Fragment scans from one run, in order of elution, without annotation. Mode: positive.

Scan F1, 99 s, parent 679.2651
strong (>30%): 337.1037 365.1335
medium (5-30%): 338.1082 366.1428 367.1402 597.9504
weak (<5%): 195.1149 242.0316 335.0842 365.0831 366.0216 366.0890 400.9209 559.2468

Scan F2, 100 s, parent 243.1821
strong (>30%): 243.1836
medium (5-30%): 102.0913 123.1160 130.0806 173.1271 192.0326 207.0530 212.0508 220.9559
weak (<5%): 97.9928 123.0469 181.0434 197.9917 209.9497

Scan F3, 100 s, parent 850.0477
strong (>30%): 808.0054
medium (5-30%): 175.9871 451.9561 563.9714 675.9893 809.0046 850.0397
weak (<5%): 245.9369 246.9188 247.9258 319.9379 431.9581 543.9589 695.9980

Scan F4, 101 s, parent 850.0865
strong (>30%): 807.9976
medium (5-30%): 245.9351 675.9808 809.0013
weak (<5%): 212.9154 258.9681 319.9402 543.9187 543.9594 563.9869 583.9623 810.0020

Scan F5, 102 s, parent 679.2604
strong (>30%): 337.1032 365.1342
medium (5-30%): 338.1018 366.1313 367.1555 444.0947
weak (<5%): 239.9033 297.9954 329.0638 594.3956 597.9468 637.5326 658.1443 676.9546

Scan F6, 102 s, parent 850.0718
strong (>30%): 808.0055
medium (5-30%): 175.9828 299.9268 319.9318 349.9792 523.9523 563.9550 655.9843 675.9803 808.9574 809.0103
weak (<5%): 245.9429 520.8403 570.0195

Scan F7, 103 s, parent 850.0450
strong (>30%): 807.9994 850.0469
medium (5-30%): 248.9157 675.9767 809.0074
weak (<5%): 234.9580 319.9330 543.9530 655.9627

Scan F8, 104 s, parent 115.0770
strong (>30%): 90.9490 115.0748
medium (5-30%): 79.0549 97.0641 97.1011 104.0157

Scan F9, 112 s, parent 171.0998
strong (>30%): 171.0973
medium (5-30%): 88.0126 125.0956 127.0380 137.0981 138.1127 140.9890 143.1086 153.0535 153.0879 159.0186
weak (<5%): 110.0665 124.0474 130.0580

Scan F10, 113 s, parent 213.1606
strong (>30%): 195.1484 213.1614
medium (5-30%): 82.0528 83.0579 147.0911 158.0219 177.1425 194.1415 211.1064
weak (<5%): 83.0838 96.0634 167.0661 189.1340 196.1507

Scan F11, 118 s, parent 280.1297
strong (>30%): 280.1313
medium (5-30%): 116.0255 149.0721 150.0762 150.1039 165.0480 165.0679 211.0658 219.0627 238.1784 249.0809 257.9000 259.0734 268.0696

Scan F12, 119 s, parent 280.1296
strong (>30%): 165.0669 280.1269
medium (5-30%): 119.0621 122.0575 133.0617 136.0618 149.0257 149.0697 156.8945 167.0777 236.1366 258.0472 259.1074
weak (<5%): 143.0350

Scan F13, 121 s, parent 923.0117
strong (>30%): 677.9769 789.9904 923.0133
medium (5-30%): 229.9217 245.9381 247.9333 250.9145 319.9351 321.9288 431.9503 453.9511 565.9618 678.9764 790.9960

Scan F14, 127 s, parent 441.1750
strong (>30%): 441.1732
medium (5-30%): 81.0711 121.0482 126.0824 161.0272 189.0551 199.0768 224.1630 264.9295 268.0824 279.0350 316.1392 322.1395 381.4156

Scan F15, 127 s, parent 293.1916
strong (>30%): 102.0905 193.1381 202.1105 293.1907
medium (5-30%): 81.0537 123.1157 128.1064 194.1435 203.1032 206.1471 215.0202 236.9451 273.1350 277.1206

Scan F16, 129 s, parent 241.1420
strong (>30%): 241.1399
medium (5-30%): 86.1003 95.0494 115.0508 133.9731 154.9420 179.0761 181.0343 186.0495 192.0354 206.0532 206.1366 207.0651 230.0762

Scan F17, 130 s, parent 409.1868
strong (>30%): 409.1848
medium (5-30%): 101.0610 112.9928 138.9768 190.9682 194.0095 205.0793 216.0146 223.0430 271.1176 274.0640 391.1442 391.1978 407.2351

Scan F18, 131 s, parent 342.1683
strong (>30%): 163.0755 192.1029 342.1683
medium (5-30%): 105.0339 164.0791 177.0826 193.1054 327.2022
weak (<5%): 134.0975 155.1085 165.0729 211.1010 215.1408 340.0552

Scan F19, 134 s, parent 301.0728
strong (>30%): 301.0718
medium (5-30%): 95.0865 116.1055 119.0843 123.1169 137.1137 138.9665 143.0943 198.0615 211.0894 219.1352 253.0830 267.1298 299.1919

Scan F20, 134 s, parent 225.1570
strong (>30%): 207.1487 225.1593
medium (5-30%): 167.0734 179.1564 208.1512
weak (<5%): 89.0614 135.1380 141.0869 149.1020 151.1009 159.9666 170.9971 183.0265 199.9812

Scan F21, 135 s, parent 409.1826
strong (>30%): 409.1857
medium (5-30%): 196.0563 210.1115 261.1060 275.0568 305.0983 321.2729 384.2690 401.1467 407.1950
weak (<5%): 109.0663 196.0962 210.8868 329.1026

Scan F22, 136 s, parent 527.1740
strong (>30%): 527.1750
medium (5-30%): 193.0589 235.1744 239.1059 239.1817 243.1087 249.0356 283.1217 296.1178 301.0748 337.1032 386.6674 406.0620 518.8460

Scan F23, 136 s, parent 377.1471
strong (>30%): 243.0872 377.1430
medium (5-30%): 131.0456 133.0885 137.0547 149.0617 172.0850 173.0909 181.0853 207.0644 216.0771 244.0961 250.8951 329.1251

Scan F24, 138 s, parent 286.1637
strong (>30%): 172.0611 286.1650
medium (5-30%): 142.0870 144.0644 154.0499 173.0670 213.1136 240.1615
weak (<5%): 80.0500 107.0464 167.0810 190.0200 231.1566 276.1412

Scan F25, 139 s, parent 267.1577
strong (>30%): 267.1604
medium (5-30%): 110.0576 111.0832 125.0750 133.1024 135.0330 163.1218 199.0735 211.0630 237.0976 249.1152 251.0168 251.2049 265.1289

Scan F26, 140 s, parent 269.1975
strong (>30%): 112.0882 269.1963
medium (5-30%): 95.0876 100.0228 117.1004 123.0810 124.9330 145.1017 199.0484 223.0394 225.1198 233.0845 251.1229 256.0518

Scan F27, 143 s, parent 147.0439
strong (>30%): 119.0502 147.0426
medium (5-30%): 88.9524 120.0797 124.0158 129.0510
weak (<5%): 119.9717

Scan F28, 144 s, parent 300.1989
strong (>30%): 193.1399 300.2002
medium (5-30%): 102.0914 123.1160 202.1059 216.1228 234.1860
weak (<5%): 84.0809 145.0489 159.0662 298.1879

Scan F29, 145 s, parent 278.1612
strong (>30%): 278.1607
medium (5-30%): 82.0670 123.0461 130.0733 137.0992 148.1134 149.0261 176.0962 188.0991 199.0909 199.1269 231.0111 245.1014 260.1497

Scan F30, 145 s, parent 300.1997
strong (>30%): 193.1395 202.1075 300.1982
medium (5-30%): 81.0706 102.0918 123.1165 206.1476 216.1230 241.0403
weak (<5%): 115.0375 121.0651 212.0801 234.1777 247.1076

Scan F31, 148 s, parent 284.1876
strong (>30%): 81.0297 97.1037 107.0844 112.0877 123.1152 145.0506 162.0825 196.0873 202.1081 243.0968 243.1300 247.2504 254.1434 268.1119

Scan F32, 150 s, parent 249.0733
strong (>30%): 249.0697
medium (5-30%): 105.0693 120.9745 128.0722 149.0920 163.1106 163.1519 204.1276 216.0168 221.0972 227.0864 230.1849 241.0479 242.9586

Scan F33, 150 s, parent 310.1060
strong (>30%): 295.0829 310.1062
medium (5-30%): 89.0615 183.1006 195.0962 200.0797 238.0659 238.1007 267.0899 285.0871 290.1938 291.0687 291.1592 296.0830

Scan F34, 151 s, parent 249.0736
strong (>30%): 249.0764
medium (5-30%): 85.1019 107.0858 111.0478 135.0421 153.0910 174.0696 191.0862 204.0591 213.1262 214.0973 215.1212 233.0301 235.0128

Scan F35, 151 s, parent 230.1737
strong (>30%): 184.1695 230.1767
medium (5-30%): 84.0875 123.0816 130.0474 142.0680 152.0671 166.1687 167.1634 168.1634 185.1724 200.0682 211.1322 223.0506

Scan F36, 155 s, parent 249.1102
strong (>30%): 249.1141
medium (5-30%): 131.9757 157.0642 159.0780 161.0927 167.1041 189.0583 202.1075 204.0664 215.0023 231.0732 231.1311 232.1506 247.0842

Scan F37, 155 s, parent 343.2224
strong (>30%): 163.0752 181.0501 255.1706 343.2207
medium (5-30%): 105.0346 109.0282 113.1081 158.0317 164.0781 221.1624 237.1594 297.1892 325.2141 341.1515

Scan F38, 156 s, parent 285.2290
strong (>30%): 112.0863 156.0115
medium (5-30%): 105.8562 108.0441 113.0918 123.1140 151.0770 157.0154 162.0716 179.0667 202.1158 207.0790 231.0112 257.0674

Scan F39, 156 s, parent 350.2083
strong (>30%): 202.1053 216.1207 243.1446 250.1522 350.2094
medium (5-30%): 97.0291 123.1150 143.0948 145.0499 151.0955 207.1374 267.0267 294.0785 333.1759

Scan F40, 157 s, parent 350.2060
strong (>30%): 123.1173 202.1056 243.1465 250.1533 350.2066
medium (5-30%): 93.0270 143.0919 145.0531 153.0635 203.1016 224.2362 229.0738 295.1666 324.2204

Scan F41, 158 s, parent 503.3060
strong (>30%): 89.0602 133.0865 177.1114 503.3092
medium (5-30%): 87.0459 134.0890 175.0943 178.1188 221.1373 265.1620 309.1937 327.2012 353.2082
weak (<5%): 415.2555

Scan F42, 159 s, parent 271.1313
strong (>30%): 271.1309
medium (5-30%): 163.0290 183.0793 205.0914 207.0530 218.0948 249.1146
weak (<5%): 76.9603 113.1003 119.0562 139.0540 164.0276 233.0724 254.0999

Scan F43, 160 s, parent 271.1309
strong (>30%): 271.1301
medium (5-30%): 126.0447 139.0458 149.0591 151.0365 160.0802 161.0755 205.0992 211.2155 212.0589 219.0510 235.0653 249.0539 249.1168

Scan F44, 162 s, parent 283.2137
strong (>30%): 112.0867 123.0424 283.2125
medium (5-30%): 80.0254 113.0902 167.0677 215.0259 251.1206
weak (<5%): 97.0621 135.0893 181.1294 197.0055 231.0697 265.1093

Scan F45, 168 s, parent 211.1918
strong (>30%): 112.0863 149.0611 211.1919
medium (5-30%): 92.0411 105.0342 113.0894
weak (<5%): 136.0912 139.1138 169.0759 175.1078 178.0604 184.0118 193.1433 201.0652

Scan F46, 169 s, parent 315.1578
strong (>30%): 149.0601 315.1569
medium (5-30%): 89.0598 150.0628 166.0903 207.1549 251.0808 293.1436
weak (<5%): 105.0328 133.0838 188.1035 196.0885 207.0561 277.0950

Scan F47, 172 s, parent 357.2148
strong (>30%): 123.1148 163.0750 216.1236 250.1564 357.2149
medium (5-30%): 105.0329 137.0553 143.0957 159.0655 192.0984 202.1068 230.1455 251.1533 355.1716

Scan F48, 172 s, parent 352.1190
strong (>30%): 352.1171
medium (5-30%): 294.0703 308.0909 309.0929 322.0680 336.0866 337.0955 338.0965
weak (<5%): 155.0688 248.0718 276.0620 307.0882 324.0742 333.3019

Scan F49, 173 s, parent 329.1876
strong (>30%): 89.0598 144.0776 149.0602 166.0914 188.1033
medium (5-30%): 87.0433 90.0605 107.0739 131.0820 133.0852 177.1149 279.1320 283.1762 329.1827

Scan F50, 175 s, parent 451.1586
strong (>30%): 451.1613
medium (5-30%): 76.0401 149.0623 174.1213 214.0974 216.1120 251.1095 304.0996 320.1033 336.1303 411.3073 415.1854 435.2225 449.2145

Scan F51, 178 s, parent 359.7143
strong (>30%): 89.0605 133.0867 144.0762 163.0751 166.0893 188.1045 351.1999
medium (5-30%): 87.0450 177.1147 210.1142 232.1319 254.1437 351.7010 352.2061

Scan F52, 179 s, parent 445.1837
strong (>30%): 445.1782
medium (5-30%): 177.0948 183.1427 227.1594 230.0372 230.8212 300.0911 325.1428 337.1043 339.9786 409.6740 411.2483 426.2325 443.2973

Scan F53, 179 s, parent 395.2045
strong (>30%): 395.2011
medium (5-30%): 145.0229 163.0701 184.1012 192.0966 194.0993 207.0538 213.1634 247.0814 299.0710 334.1228 343.1334 350.0877 368.0793

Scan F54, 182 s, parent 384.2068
strong (>30%): 384.2051
medium (5-30%): 89.0592 130.0903 133.0876 161.1004 166.0935 178.1065 210.1274 223.0916 254.9920 271.0964 322.1146 373.7115 382.1515

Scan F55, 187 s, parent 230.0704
strong (>30%): 105.0337 215.0231 230.0710
medium (5-30%): 106.0363 149.0600 150.0631 179.0010 181.0386 197.0117 225.0643
weak (<5%): 160.9894 163.0270 207.0553 212.1010

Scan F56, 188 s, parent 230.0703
strong (>30%): 105.0332 215.0229 230.0706
medium (5-30%): 106.0364 149.0595 150.0629 179.0021 181.0386 197.0125 207.0541 212.0990 225.0642
weak (<5%): 77.0385 163.0294

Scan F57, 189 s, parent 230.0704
strong (>30%): 105.0335 215.0219 230.0701
medium (5-30%): 95.0503 106.0366 149.0592 150.0624 163.0287 179.0022 181.0395 197.0144 212.0960
weak (<5%): 160.9924 207.0526

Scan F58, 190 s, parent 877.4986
strong (>30%): 877.4937
weak (<5%): 81.0353 89.0583 133.0886 197.0125 311.0228 325.2142 354.2009 527.0751 537.1353 662.1948 777.2087 873.5539 874.5428

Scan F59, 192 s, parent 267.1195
strong (>30%): 267.1197
medium (5-30%): 81.0707 111.0770 125.0566 133.1048 137.1397 139.0874 162.0529 168.9088 223.1490 249.1042 250.1414 251.2231 255.1034

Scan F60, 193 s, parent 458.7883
strong (>30%): 89.0597 133.0867 177.1105 188.1028 251.1620
medium (5-30%): 80.0548 87.0430 134.0890 161.0596 166.0915 221.1338 233.0749 254.1449 341.2089

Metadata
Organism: Homo sapiens
MS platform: maXis
Material: feces
Dataset: Danone fermentation study
Keywords: fecal, fermentation, fermented foods
